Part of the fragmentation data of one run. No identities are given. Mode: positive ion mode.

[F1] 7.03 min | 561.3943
155.073|26 158.966|26 195.071|21 222.897|19 226.947|19 235.040|19 284.278|24 320.833|21 330.876|31 343.228|21 359.285|25 387.063|22 387.216|21 558.504|22 559.149|21 559.376|19 559.495|28 561.399|100

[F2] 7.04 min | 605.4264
154.964|38 202.166|35 226.950|31 237.123|35 262.914|26 346.796|24 353.183|24 366.227|25 372.855|36 383.173|22 386.844|33 389.198|38 405.219|28 442.348|38 471.230|28 499.202|28 603.443|24 605.422|100

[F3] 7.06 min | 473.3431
212.191|10 226.956|14 240.920|10 245.060|13 249.918|11 256.025|14 267.116|15 270.248|15 292.912|15 294.746|8 326.898|16 339.155|10 406.244|6 421.861|12 435.338|12 447.309|8 448.239|10 473.345|100

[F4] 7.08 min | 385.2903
201.121|48 225.049|48 254.139|53 269.275|56 283.270|100 308.999|76 324.308|21 326.323|33 337.242|53 383.184|16

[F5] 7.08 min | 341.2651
130.997|23 135.008|28 204.070|18 217.765|32 247.122|20 280.269|18 293.082|25 293.147|23 296.140|25 334.302|20 341.263|100

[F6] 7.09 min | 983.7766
82.041|44 154.076|60 226.950|100 226.983|45 227.004|44 242.939|49 288.930|44 303.151|44 315.244|47 458.855|48 469.858|53 546.826|55 587.106|44 600.464|46 642.246|53 734.750|46 750.539|52 798.764|52

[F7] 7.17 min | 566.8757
81.879|33 146.090|38 158.965|100 164.036|39 177.803|57 209.126|40 226.953|61 242.914|31 243.131|44 283.207|37 292.895|32 303.376|34 309.191|37 316.004|35 486.191|31 494.800|37 531.866|32 539.431|35

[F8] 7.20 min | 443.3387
155.878|67 197.964|86 201.886|88 213.002|63 235.122|100 256.977|57 259.931|82 265.160|45 289.022|20 383.165|59 437.194|65 441.261|75 441.345|61 443.334|100

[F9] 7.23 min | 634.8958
141.087|47 161.093|51 177.994|49 226.955|54 280.167|49 292.865|47 293.137|63 294.941|46 350.048|47 354.305|64 361.834|45 363.936|55 400.876|46 436.987|51 560.814|49 588.356|55 633.154|100 633.349|46

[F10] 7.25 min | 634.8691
121.002|32 158.964|32 158.999|32 217.081|30 226.950|100 233.074|24 248.170|28 250.025|33 302.217|24 341.962|23 362.922|29 365.135|23 434.911|24 536.820|25 567.429|24 571.852|24 599.380|27 633.155|29

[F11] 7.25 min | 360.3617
95.086|100 163.021|85 178.979|74 229.892|42 268.307|89 268.821|57 340.379|40 358.381|81

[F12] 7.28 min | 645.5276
107.087|50 126.034|44 158.961|44 196.935|51 226.948|56 262.252|93 263.266|89 264.268|71 280.276|54 284.301|44 443.129|44 481.370|48 500.476|100 501.493|67 502.504|83 518.493|93 523.520|61 575.356|50

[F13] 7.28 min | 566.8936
90.978|44 158.955|34 168.086|33 226.835|37 226.952|100 251.139|42 262.253|41 263.259|38 384.266|49 392.168|39 420.273|37 469.237|38 469.430|37 481.405|33 494.772|33 519.764|40 520.176|36 564.320|32

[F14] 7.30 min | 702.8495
109.003|36 158.963|77 170.044|37 173.133|44 188.049|74 226.956|100 277.106|40 278.305|34 362.929|34 389.205|34 394.882|36 399.980|35 403.339|34 659.416|36 669.364|39 671.449|35 699.934|34 700.518|37

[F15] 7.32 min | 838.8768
116.137|23 184.082|17 184.887|17 226.951|100 227.957|18 289.928|17 290.182|17 292.031|21 362.929|18 371.168|18 380.352|21 481.336|22 530.417|18 648.885|21 834.641|33 835.632|52 836.612|17 836.773|17

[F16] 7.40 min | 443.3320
112.958|13 190.993|13 275.104|14 279.773|3 292.918|14 310.882|14 311.295|12 333.168|2 338.082|11 341.017|16 353.201|14 354.024|2 355.068|8 375.311|11 441.374|9 443.334|100

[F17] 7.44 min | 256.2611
95.088|18 97.991|14 115.060|23 121.966|25 131.166|18 134.071|23 137.095|26 178.979|19 188.981|18 205.920|2 231.048|10 245.222|3 256.259|100

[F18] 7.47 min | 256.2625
178.983|67 188.968|27 192.038|60 195.143|100 224.863|64 242.161|62

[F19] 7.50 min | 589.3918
230.918|42 235.134|59 248.152|89 250.185|48 261.137|48 262.250|100 264.933|70 266.138|75 292.888|55 343.158|55 446.052|52 476.445|52 515.336|58 525.159|52 587.318|48 587.430|94 587.521|51 589.391|94

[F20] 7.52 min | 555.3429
158.963|100 177.077|48 186.907|59 216.919|39 233.104|41 287.276|39 305.162|45 311.292|40 384.204|57 415.801|40 423.819|39 429.310|42 451.059|51 452.272|57 469.332|48 536.520|41 552.355|42 555.340|49

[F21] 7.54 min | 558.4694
220.930|72 235.091|84 240.916|67 252.085|91 255.224|68 301.215|75 309.925|79 336.844|89 361.164|77 379.352|86 417.258|88 419.344|68 429.345|100 481.209|74 505.288|72 516.849|68 520.571|68 555.879|82

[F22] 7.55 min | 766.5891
121.066|9 158.967|14 174.787|9 175.029|7 183.996|7 184.074|100 185.077|16 213.025|8 226.950|21 243.953|9 308.901|8 347.203|9 357.143|8 430.910|11 431.876|7 483.327|8 491.809|8 602.449|8

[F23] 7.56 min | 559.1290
107.085|61 216.926|50 222.141|58 223.096|51 226.951|100 288.932|63 299.079|52 333.187|45 357.132|52 357.286|54 376.954|49 389.307|51 391.303|60 470.358|44 489.844|54 497.212|50 505.560|44 555.359|45

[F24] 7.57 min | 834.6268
158.965|41 172.098|41 181.928|28 208.140|28 220.033|41 224.006|41 225.938|31 226.951|100 251.123|32 283.123|33 287.189|33 288.930|31 291.155|27 357.146|28 362.938|28 430.907|28 444.885|34 654.559|29

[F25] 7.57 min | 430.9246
157.080|37 158.962|64 190.976|34 194.108|31 203.057|29 226.951|68 232.886|28 273.240|28 279.707|27 309.278|29 311.300|100 312.294|31 337.918|30 346.211|24 371.320|25 382.231|30 429.182|28 429.322|25

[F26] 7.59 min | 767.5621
89.972|10 111.116|9 124.995|11 183.864|9 184.074|100 185.072|12 191.182|10 226.952|51 256.964|10 288.923|24 327.264|9 348.771|10 429.330|12 430.919|10 437.177|11 586.527|18 593.797|9 765.527|24

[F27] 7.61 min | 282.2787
95.082|78 97.060|71 149.131|84 152.142|29 176.992|92 184.968|57 185.921|61 205.190|78 207.974|73 218.272|10 231.047|90 240.250|55 247.256|100

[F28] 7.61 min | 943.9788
113.108|33 158.964|50 164.107|32 180.963|29 218.113|35 226.954|100 311.941|35 317.089|31 359.288|29 424.891|41 448.916|29 505.300|31 522.896|30 537.413|42 664.808|31 672.046|29 678.784|30 742.990|41

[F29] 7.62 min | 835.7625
96.015|40 135.001|36 184.067|38 208.944|44 214.042|35 226.871|30 226.953|100 245.094|31 294.943|32 362.918|44 362.926|39 376.873|40 455.211|40 537.865|32 553.477|31 561.494|32 636.057|43 807.101|41

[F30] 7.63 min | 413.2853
135.049|3 149.136|20 169.088|35 300.156|20 347.147|14 359.115|22 369.120|22 371.151|25 371.235|18 377.305|14 411.228|14 411.369|6 413.280|100

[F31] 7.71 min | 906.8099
135.107|31 158.198|33 158.972|37 226.947|100 227.958|31 268.052|39 430.908|46 430.932|40 521.405|34 531.301|31 536.221|30 568.244|35 593.125|31 612.402|35 619.370|35 702.857|35 707.800|31 835.648|40

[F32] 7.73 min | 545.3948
169.062|18 183.166|18 189.055|21 255.198|17 285.889|15 325.235|15 356.283|16 388.852|15 445.317|15 470.215|21 480.245|15 481.252|18 497.137|15 521.829|17 528.358|18 543.258|15 543.562|18 545.402|100

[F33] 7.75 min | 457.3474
110.113|10 122.092|16 140.143|19 163.852|5 166.993|13 199.994|14 203.891|16 204.084|12 269.105|13 275.889|16 283.046|16 406.849|5 419.100|9 442.360|13 455.313|14 455.394|9 457.347|100

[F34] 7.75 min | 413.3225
77.091|18 136.916|16 177.132|16 223.096|18 251.057|15 291.352|21 297.273|12 301.215|16 312.321|10 324.207|13 343.128|12 413.325|100

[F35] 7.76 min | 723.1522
98.032|34 113.002|35 158.964|53 162.940|34 204.045|50 301.198|35 301.312|46 353.328|46 392.811|35 434.268|46 443.230|37 460.393|100 523.092|48 532.378|37 641.928|37 676.446|38 685.414|47 720.622|78

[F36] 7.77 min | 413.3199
95.101|21 103.851|22 128.984|20 130.981|2 162.932|22 217.149|14 233.980|8 253.242|10 261.137|16 262.109|11 283.258|19 336.126|2 359.442|8 365.207|4 371.171|17 373.234|14 383.748|20 413.319|100

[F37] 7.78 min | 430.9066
158.968|76 161.107|47 196.972|61 226.955|60 245.758|5 309.268|24 311.290|100 312.301|53 317.171|36 353.097|45 359.356|23 383.308|25 413.328|26 429.338|25

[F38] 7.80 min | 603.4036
105.072|23 119.087|24 151.998|23 158.969|22 161.014|26 226.954|48 232.155|24 386.655|29 389.178|24 391.114|25 409.319|27 414.335|24 477.391|24 546.236|23 557.408|26 600.391|24 601.485|33 603.406|100

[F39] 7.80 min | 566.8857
90.978|16 107.968|17 115.058|18 155.097|15 158.968|17 185.093|19 189.132|22 197.125|18 215.143|21 226.948|100 239.135|19 290.897|18 298.945|17 473.917|15 560.916|16 562.461|17 563.356|19 563.428|15

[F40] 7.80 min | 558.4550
90.976|52 158.959|41 180.993|46 222.146|48 224.923|60 225.001|43 237.230|47 245.755|46 257.190|45 347.270|57 384.824|43 402.836|51 428.362|46 429.342|58 459.383|57 513.363|100 555.387|52 555.429|42

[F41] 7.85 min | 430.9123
82.050|4 136.974|33 143.039|31 157.005|52 158.958|67 184.893|31 220.764|4 226.962|33 230.936|15 231.051|7 298.011|4 311.298|100 311.907|14 312.290|63 390.344|28

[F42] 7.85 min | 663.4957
158.961|66 165.082|48 235.152|46 283.263|100 310.290|47 311.285|53 338.328|45 354.268|44 388.853|56 430.919|71 436.355|45 482.214|47 495.270|75 539.828|46 549.112|52 551.331|70 619.321|49 663.505|61

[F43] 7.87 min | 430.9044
85.885|35 156.982|70 158.958|43 184.884|43 226.955|38 234.119|46 240.873|40 243.078|43 284.110|41 309.275|49 311.292|100 312.298|48 315.198|38 391.224|40 415.724|54 428.375|63 429.264|41 429.400|52

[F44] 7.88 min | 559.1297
123.118|57 140.959|40 159.077|39 193.126|52 232.176|37 271.930|51 288.935|36 298.922|40 301.205|35 346.166|52 428.373|53 447.275|48 469.350|47 502.329|45 512.307|40 557.454|100 557.525|39 559.130|75

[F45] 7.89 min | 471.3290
118.080|21 120.043|18 158.966|25 200.050|20 219.051|29 222.920|19 229.108|28 245.112|16 255.954|19 304.887|16 313.202|17 335.247|19 343.264|23 356.207|20 425.321|18 457.300|23 469.339|19 471.325|100

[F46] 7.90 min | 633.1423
105.066|35 158.966|85 176.976|28 226.948|100 273.881|29 288.933|33 296.944|26 298.931|30 357.360|26 358.150|29 360.241|31 362.926|28 427.366|26 569.309|34 571.184|31 588.391|29 608.529|28 633.142|38

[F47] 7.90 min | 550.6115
116.051|24 147.081|18 165.068|17 225.043|26 238.170|14 250.251|16 255.140|22 293.176|21 298.357|25 299.340|24 320.141|21 322.865|21 333.185|18 333.284|18 380.141|20 448.229|14 481.037|15 550.618|100

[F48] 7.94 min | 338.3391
107.083|51 121.100|100 163.140|56 170.178|70 211.108|14 240.243|67 321.303|86

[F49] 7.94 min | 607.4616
147.120|59 184.893|57 189.038|61 200.949|63 200.968|67 221.092|59 222.164|59 226.954|91 277.291|63 298.911|58 353.246|77 437.222|61 481.355|68 510.418|65 520.430|62 561.409|100 561.447|70 576.387|58

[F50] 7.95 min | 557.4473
125.058|80 200.949|76 208.134|69 218.049|76 219.882|94 222.766|72 224.211|72 250.965|74 298.938|87 301.180|100 319.288|65 371.097|91 389.322|89 390.308|69 398.902|85 429.313|70 429.371|70 555.527|67

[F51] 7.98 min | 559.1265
107.087|15 121.030|17 135.116|12 157.147|16 195.857|12 226.958|13 252.126|13 262.218|13 288.930|12 301.215|22 302.203|14 388.323|14 389.312|12 429.334|13 430.324|13 472.931|13 557.460|13 559.132|100

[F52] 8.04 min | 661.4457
158.103|25 158.965|28 184.881|25 226.946|26 244.136|34 295.944|27 317.050|33 327.084|23 328.074|27 332.287|25 371.247|26 371.323|29 430.245|26 439.224|25 542.412|24 551.326|26 597.320|26 661.450|100

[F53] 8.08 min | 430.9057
123.116|32 127.880|34 130.143|40 158.968|100 218.213|26 226.945|40 229.000|29 249.880|37 277.139|34 309.278|33 311.294|68 312.299|29 344.991|26 364.159|28 428.334|27 428.372|29 429.252|37 429.342|32

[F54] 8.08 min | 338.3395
81.070|43 85.981|23 97.066|96 107.086|100 111.121|77 158.106|68 163.143|60 165.176|85 178.163|74 191.177|62 254.259|96 271.049|87 303.317|77 320.253|98

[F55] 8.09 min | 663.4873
226.944|32 227.960|30 283.265|40 292.898|30 292.990|30 309.264|30 323.020|30 356.362|40 360.318|34 439.230|30 454.826|39 498.904|32 525.861|39 538.706|37 628.414|32 660.546|31 661.450|100 663.492|39

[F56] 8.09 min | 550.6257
123.951|18 144.929|18 182.041|21 191.106|18 225.126|18 230.927|22 289.201|20 298.336|17 298.361|38 299.338|28 327.247|18 449.267|20 481.288|18 482.261|16 485.805|20 547.852|18 548.860|18 550.629|100

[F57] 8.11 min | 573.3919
158.003|23 177.169|20 235.134|18 246.903|20 263.127|19 283.268|24 289.099|22 299.196|20 301.201|22 425.815|19 485.322|17 538.835|17 540.359|20 554.956|19 570.407|17 571.343|19 571.609|17 573.394|100

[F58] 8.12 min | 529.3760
80.926|52 90.976|72 117.084|61 123.062|70 123.120|81 161.135|68 163.115|77 212.164|61 226.951|77 265.163|62 329.228|58 333.201|58 343.283|74 346.825|59 465.330|55 482.372|75 496.321|64 526.285|100

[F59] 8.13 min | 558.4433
119.098|78 154.096|78 199.944|98 207.060|94 222.146|69 223.093|72 249.136|80 283.263|72 288.278|89 301.208|78 315.103|74 375.296|74 395.234|65 399.300|67 441.347|87 475.451|100 555.345|74 555.415|70

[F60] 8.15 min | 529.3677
119.085|22 123.122|25 143.090|22 146.060|17 157.097|19 187.075|18 212.158|23 226.955|21 259.059|16 277.927|22 278.282|22 343.253|16 357.286|19 397.292|16 482.389|24 483.357|17 527.403|17 529.370|100

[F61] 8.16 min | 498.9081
79.101|41 107.098|46 123.084|54 129.131|41 158.963|51 159.112|46 184.890|38 215.169|66 226.945|100 230.923|42 251.123|42 342.252|40 420.693|48 469.271|40 486.066|41 496.321|47 496.844|56 497.332|46

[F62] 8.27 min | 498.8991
117.076|29 131.072|37 140.141|30 142.158|32 158.962|39 163.158|41 172.119|36 189.156|35 215.173|33 226.949|100 261.025|32 269.140|37 277.914|36 352.111|30 391.173|37 479.242|33 496.349|36 496.561|32

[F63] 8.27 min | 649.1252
146.018|45 151.085|44 171.124|48 184.077|51 193.087|51 226.954|66 251.098|42 256.232|43 298.922|52 311.243|45 377.179|42 423.193|41 522.525|46 609.665|61 620.395|44 646.936|41 647.323|70 647.438|100

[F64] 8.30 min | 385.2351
115.090|69 125.060|57 133.058|88 178.116|84 184.898|55 199.189|53 231.847|33 252.879|41 284.258|69 300.791|27 325.344|82 355.211|71 359.217|100 368.380|67 383.239|37 383.286|90 383.325|45 385.240|88

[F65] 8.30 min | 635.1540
158.965|100 226.779|30 226.951|87 226.983|30 243.938|29 283.260|29 284.265|39 294.937|34 362.932|29 393.135|29 430.914|47 437.881|28 538.531|31 579.371|36 632.483|30 633.150|95 633.427|87 633.587|45

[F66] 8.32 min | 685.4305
90.974|66 95.078|72 158.976|71 222.209|66 226.953|100 228.962|68 276.934|62 329.236|62 351.209|81 365.820|62 367.930|72 371.110|79 385.148|71 507.414|71 582.380|71 648.389|78 683.441|69 683.478|84

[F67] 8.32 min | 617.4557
120.987|30 147.045|31 153.072|37 156.953|34 195.098|46 200.946|33 223.090|30 224.059|31 235.134|42 327.132|31 353.243|32 374.307|31 535.798|36 583.403|34 614.344|32 615.334|38 615.472|46 617.456|100

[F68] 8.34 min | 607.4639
95.084|44 141.091|44 228.144|60 265.166|57 307.205|48 380.433|45 399.333|65 404.119|47 453.369|46 471.199|47 480.386|57 482.370|45 521.383|100 523.411|58 561.432|71 589.460|70 604.408|59 605.905|46

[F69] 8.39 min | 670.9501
121.055|58 127.038|62 158.988|84 225.182|55 226.949|85 251.088|62 270.130|66 283.262|100 284.265|99 303.313|64 311.289|71 338.327|56 368.329|59 374.333|65 583.248|60 613.415|58 634.263|56 670.958|60

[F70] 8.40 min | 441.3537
104.005|30 142.051|42 217.078|30 225.998|31 226.940|28 345.238|28 371.173|30 385.803|23 438.250|13 439.258|30 441.356|100

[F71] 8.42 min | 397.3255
173.036|31 229.198|35 259.731|11 275.278|38 284.123|35 294.199|48 301.273|4 311.292|37 327.106|44 329.249|15 380.324|21 394.313|35 395.158|30 395.236|32 395.297|32 397.330|100

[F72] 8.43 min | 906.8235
128.078|20 163.079|18 226.953|100 294.957|21 295.989|20 345.220|23 362.925|58 430.949|22 625.247|31 631.617|22 642.518|22 685.464|18 774.577|19 833.043|18 833.554|20 834.638|20 835.628|18 867.359|21

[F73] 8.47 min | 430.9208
90.972|45 158.963|100 226.942|43 226.966|33 230.214|40 240.093|33 268.189|54 309.278|40 311.297|49 312.287|48 312.338|55 332.305|35 423.671|54 428.239|47 428.268|41 428.296|42 428.416|39 429.325|36

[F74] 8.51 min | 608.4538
97.085|47 181.124|46 250.147|53 253.191|47 273.141|49 281.962|46 312.833|52 352.894|51 378.283|47 400.322|60 439.355|68 465.282|55 481.375|59 561.371|47 588.488|48 605.442|50 605.475|100 606.428|92

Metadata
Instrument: maXis
Study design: Coral-associated Pseudoalteromonas isolate from Montastraea annularis was profiled by mass spectrometry.
Method: maXis instrument
Run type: blank
Dataset: Coral microbial isolate PF 2ta6
